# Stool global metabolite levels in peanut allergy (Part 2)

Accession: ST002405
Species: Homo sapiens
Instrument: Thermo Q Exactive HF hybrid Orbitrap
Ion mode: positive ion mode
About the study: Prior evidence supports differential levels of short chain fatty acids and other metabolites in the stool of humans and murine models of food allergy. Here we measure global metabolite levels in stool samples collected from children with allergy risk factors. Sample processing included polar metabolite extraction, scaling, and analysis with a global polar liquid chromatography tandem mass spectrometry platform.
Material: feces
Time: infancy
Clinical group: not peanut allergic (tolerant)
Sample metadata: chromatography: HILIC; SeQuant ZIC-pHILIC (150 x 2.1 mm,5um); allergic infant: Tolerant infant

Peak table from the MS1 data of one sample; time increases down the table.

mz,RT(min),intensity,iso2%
99.045,4.74,1.1e5,-
130.967,4.74,1.0e5,-
151.028,4.76,3.2e5,-
176.092,4.76,2.9e5,-
263.139,4.78,6.2e5,-
86.097,4.78,2.4e5,-
152.128,4.78,2.0e5,-
97.040,4.78,1.9e5,-
191.045,4.78,1.2e5,-
152.059,4.80,5.8e5,-
222.079,4.80,2.5e5,-
236.095,4.80,2.5e5,-
95.061,4.80,1.3e5,-
140.035,4.80,1.3e5,-
214.053,4.80,1.2e5,-
226.118,4.80,1.1e5,-
160.133,4.80,1.0e5,-
235.120,4.82,2.6e5,-
167.093,4.82,1.1e5,-
190.087,4.84,5.5e5,-
97.040,4.84,2.2e5,-
229.118,4.84,1.6e5,-
120.066,4.86,3.9e5,-
234.152,4.86,2.0e5,-
182.079,4.86,1.4e5,-
177.066,4.86,1.3e5,-
141.055,4.86,1.1e5,-
345.211,4.86,1.1e5,-
250.127,4.86,1.1e5,-
160.134,4.86,1.1e5,-
238.127,4.86,9.8e4,-
281.061,4.89,2.3e5,-
131.082,4.89,2.0e5,-
138.055,4.89,1.6e5,-
140.071,4.89,1.2e5,-
199.097,4.89,1.2e5,-
185.092,4.89,1.0e5,-
128.107,4.89,1.0e5,-
220.118,4.89,9.6e4,-
86.097,4.91,3.0e5,-
74.097,4.91,2.3e5,-
238.106,4.91,2.1e5,-
249.053,4.91,1.8e5,-
95.061,4.91,1.4e5,-
231.171,4.91,1.2e5,-
114.055,4.91,1.1e5,-
112.087,4.91,1.0e5,-
155.095,4.91,9.9e4,-
199.108,4.94,4.8e5,-
281.064,4.94,2.1e5,-
166.087,4.94,1.6e5,-
130.087,4.94,1.5e5,-
145.098,4.94,1.4e5,-
197.093,4.94,1.2e5,-
200.092,4.96,5.2e5,-
172.097,4.96,5.2e5,-
120.066,4.96,3.1e5,-
249.055,4.96,2.2e5,-
168.026,4.96,2.1e5,-
251.138,4.96,2.0e5,-
154.063,4.96,1.6e5,-
217.119,4.96,1.3e5,-
442.314,4.96,1.2e5,-
160.060,4.96,9.8e4,-
128.071,4.98,4.4e5,-
204.123,4.98,2.7e5,-
170.093,4.98,2.3e5,-
236.096,4.98,2.2e5,-
232.028,4.98,2.0e5,-
173.081,4.98,1.6e5,-
190.050,4.98,1.5e5,-
234.077,4.98,1.5e5,-
229.119,4.98,1.4e5,-
222.087,4.98,1.4e5,-
96.045,4.98,1.4e5,-
177.066,4.98,1.4e5,-
232.153,4.98,1.1e5,-
184.097,4.98,9.7e4,-
267.134,5.00,4.7e5,-
223.108,5.00,4.5e5,-
123.048,5.00,4.2e5,-
161.092,5.00,3.4e5,-
274.175,5.00,1.9e5,-
138.055,5.00,1.9e5,-
300.190,5.00,1.5e5,-
137.071,5.00,1.3e5,-
232.155,5.00,1.3e5,-
203.192,5.00,1.3e5,-
105.043,5.00,1.1e5,-
178.054,5.00,1.0e5,-
153.100,5.00,9.7e4,-
152.129,5.03,2.2e5,-
145.098,5.03,1.8e5,-
211.108,5.03,1.8e5,-
234.134,5.03,1.6e5,-
345.215,5.03,1.3e5,-
202.108,5.03,1.3e5,-
183.077,5.03,1.1e5,-
125.043,5.03,1.1e5,-
99.045,5.03,1.1e5,-
218.101,5.03,9.8e4,-
302.151,5.05,4.0e5,-
274.177,5.05,1.8e5,-
156.066,5.05,1.7e5,-
229.092,5.05,9.8e4,-
370.199,5.05,9.8e4,-
171.113,5.07,4.7e5,-
302.148,5.07,3.8e5,-
217.118,5.07,1.4e5,-
193.123,5.07,1.2e5,-
246.169,5.07,1.1e5,-
230.102,5.07,1.1e5,-
130.087,5.09,1.4e5,-
316.185,5.09,1.2e5,-
86.061,5.09,1.1e5,-
144.066,5.09,1.0e5,-
223.108,5.11,5.2e5,-
86.097,5.11,4.0e5,-
156.077,5.11,3.9e5,-
185.092,5.11,2.3e5,-
148.097,5.11,1.9e5,-
204.137,5.11,1.1e5,-
168.105,5.11,1.1e5,-
214.108,5.13,1.7e5,-
196.064,5.13,1.5e5,-
214.017,5.13,1.0e5,-
321.167,5.16,1.4e5,-
323.098,5.16,1.1e5,-
236.184,5.18,4.8e5,-
150.059,5.18,2.8e5,-
125.071,5.18,2.4e5,-
263.104,5.18,1.8e5,-
206.103,5.18,1.8e5,-
211.108,5.18,1.7e5,-
199.097,5.18,1.3e5,-
380.172,5.18,1.1e5,-
225.122,5.20,6.1e5,-
267.135,5.20,4.7e5,-
142.098,5.20,2.9e5,-
272.123,5.20,2.9e5,-
304.188,5.20,2.8e5,-
304.185,5.20,2.7e5,-
138.055,5.20,2.2e5,-
213.099,5.20,2.1e5,-
330.204,5.20,1.9e5,-
302.120,5.20,1.9e5,-
161.092,5.20,1.5e5,-
300.193,5.20,1.4e5,-
203.191,5.20,1.3e5,-
211.133,5.20,1.3e5,-
188.038,5.20,1.2e5,-
226.108,5.20,1.1e5,-
171.102,5.20,1.0e5,-
247.111,5.23,5.4e5,-
272.125,5.25,2.5e5,-
196.097,5.25,1.7e5,-
224.103,5.25,1.5e5,-
282.152,5.25,1.2e5,-
124.015,5.27,4.2e5,-
326.209,5.27,2.3e5,-
276.133,5.27,1.6e5,-
321.164,5.27,1.5e5,-
254.122,5.27,1.5e5,-
223.109,5.27,1.3e5,-
380.168,5.27,1.2e5,-
323.102,5.27,1.1e5,-
203.088,5.27,1.0e5,-
263.139,5.29,5.4e5,-
132.102,5.29,5.4e5,-
204.087,5.29,4.3e5,29
319.149,5.29,2.9e5,-
188.092,5.29,2.8e5,-
146.981,5.29,2.6e5,-
326.206,5.29,2.5e5,-
147.077,5.29,1.9e5,-
330.200,5.29,1.8e5,-
276.135,5.29,1.6e5,-
184.097,5.29,1.5e5,-
216.087,5.29,1.5e5,-
203.184,5.29,1.3e5,-
216.123,5.29,1.3e5,-
105.043,5.29,1.0e5,-
267.084,5.31,5.9e5,-
230.102,5.31,4.1e5,-
255.131,5.31,3.7e5,-
150.078,5.31,3.4e5,-
280.120,5.31,1.6e5,-
180.066,5.31,1.6e5,-
126.066,5.31,1.6e5,-
303.144,5.31,1.3e5,-
224.092,5.31,1.1e5,-
226.071,5.31,1.0e5,-
222.080,5.33,6.3e5,-
190.050,5.33,4.6e5,-
252.110,5.33,4.1e5,-
203.184,5.33,1.9e5,-
130.087,5.33,1.2e5,-
183.077,5.33,1.2e5,-
253.065,5.35,1.8e5,-
204.136,5.35,1.2e5,-
